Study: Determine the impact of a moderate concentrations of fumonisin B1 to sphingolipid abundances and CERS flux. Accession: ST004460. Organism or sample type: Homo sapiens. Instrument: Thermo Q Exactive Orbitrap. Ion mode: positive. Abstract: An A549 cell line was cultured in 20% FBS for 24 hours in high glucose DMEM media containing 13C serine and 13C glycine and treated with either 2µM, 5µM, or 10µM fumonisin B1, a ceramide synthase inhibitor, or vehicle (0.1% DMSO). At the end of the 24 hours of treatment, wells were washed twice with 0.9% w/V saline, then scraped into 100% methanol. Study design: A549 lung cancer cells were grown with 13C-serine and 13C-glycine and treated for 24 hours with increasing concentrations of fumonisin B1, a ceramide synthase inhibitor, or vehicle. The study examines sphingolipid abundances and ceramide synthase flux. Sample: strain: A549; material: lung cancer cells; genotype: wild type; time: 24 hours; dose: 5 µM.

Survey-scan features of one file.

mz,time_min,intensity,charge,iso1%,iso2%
482.325,6.92,2.0e5,1,28,-
486.350,6.92,1.5e5,-,-,-
311.180,6.94,6.2e5,1,25,-
365.266,6.94,2.9e5,1,20,-
504.335,6.94,1.7e5,1,24,-
556.443,6.95,7.1e5,1,29,5
283.263,6.95,6.3e5,1,19,-
265.253,6.95,1.8e5,1,15,-
343.284,6.96,2.4e5,1,18,-
332.321,6.96,1.5e5,1,21,-
614.333,6.96,3.0e5,1,29,-
609.378,6.96,2.2e5,1,30,-
592.351,6.97,9.7e5,1,25,6
574.340,6.97,5.7e5,1,27,-
379.321,6.97,1.4e5,1,29,-
746.563,6.98,1.7e5,1,42,-
289.323,6.99,1.2e6,1,17,-
502.293,6.99,1.1e6,1,27,16
539.312,6.99,3.4e5,1,22,-
306.328,6.99,2.7e5,-,-,-
311.294,7.01,1.6e6,1,21,2
329.316,7.01,4.4e5,1,18,-
261.243,7.01,4.2e5,1,16,-
328.321,7.01,3.8e5,1,22,21
467.291,7.01,2.1e5,1,20,-
512.416,7.02,8.2e5,1,27,4
300.290,7.02,4.6e5,1,22,18
282.279,7.02,1.6e5,1,21,23
544.341,7.05,1.3e6,1,26,4
568.340,7.05,4.3e5,1,29,-
520.341,7.05,3.8e5,1,31,-
702.537,7.05,2.8e5,1,45,-
320.207,7.05,1.6e5,-,-,-
484.400,7.05,1.4e5,1,29,-
315.175,7.08,1.1e6,1,26,-
348.275,7.08,5.3e5,1,20,-
311.180,7.09,6.4e5,1,26,-
526.317,7.09,6.0e5,1,19,-
332.321,7.09,2.1e5,1,21,-
313.274,7.09,1.7e5,1,19,-
548.299,7.09,1.5e5,-,-,-
468.390,7.09,9.5e5,1,24,7
486.325,7.09,6.7e5,1,25,-
521.362,7.09,1.9e5,1,31,-
658.511,7.10,3.5e5,1,32,-
400.342,7.10,2.1e5,-,-,-
526.294,7.12,9.1e5,1,35,16
269.248,7.13,3.7e5,1,19,-
402.358,7.13,2.4e5,1,22,-
478.293,7.13,1.8e5,1,27,14
524.276,7.14,7.0e5,1,24,13
546.257,7.14,1.5e5,1,24,-
379.321,7.14,1.5e5,1,26,-
496.341,7.15,1.3e6,1,24,4
393.181,7.15,3.0e5,1,26,-
285.243,7.15,2.1e5,-,-,-
508.340,7.15,1.6e5,1,29,-
424.364,7.16,1.0e6,1,22,3
331.331,7.16,2.9e5,1,16,-
463.131,7.16,2.0e5,1,26,22
480.158,7.16,1.9e5,1,28,21
614.485,7.17,4.3e5,1,31,6
304.312,7.18,1.1e6,1,17,-
258.279,7.18,3.8e5,1,16,-
302.306,7.18,3.1e5,-,-,-
303.309,7.18,1.9e5,-,-,-
326.294,7.19,1.4e5,-,-,-
390.170,7.21,6.5e5,1,26,-
372.160,7.21,2.6e5,1,21,-
228.232,7.21,2.5e5,1,17,-
570.458,7.23,6.0e5,1,24,4
380.337,7.25,1.4e6,-,-,-
363.311,7.25,4.2e5,1,18,-
385.293,7.25,1.7e5,1,21,-
381.337,7.26,6.2e5,1,22,-
398.363,7.26,3.5e5,1,23,16
399.359,7.26,2.3e5,1,24,-
351.172,7.27,1.4e5,1,26,-
570.356,7.28,2.9e5,1,32,8
526.432,7.30,6.3e5,1,30,4
360.363,7.30,3.8e5,1,23,-
360.232,7.30,2.8e5,-,-,-
416.337,7.30,1.7e5,-,-,-
651.324,7.32,3.6e5,1,60,17
518.322,7.33,1.3e6,1,26,4
353.130,7.33,1.1e6,1,24,7
646.368,7.33,4.3e5,1,49,12
346.274,7.34,3.5e5,1,22,-
306.300,7.34,1.9e5,-,-,-
601.335,7.34,1.8e5,1,37,-
346.217,7.34,1.5e5,-,-,-
400.342,7.34,1.4e5,1,22,-
336.311,7.36,1.8e6,1,18,-
319.284,7.36,1.0e6,1,20,-
529.324,7.36,3.8e5,1,21,-
522.356,7.37,1.1e6,1,26,4
341.266,7.37,3.2e5,1,16,-
546.356,7.37,2.5e5,1,29,-
528.309,7.37,2.5e5,1,29,23
526.314,7.37,1.8e5,1,36,20
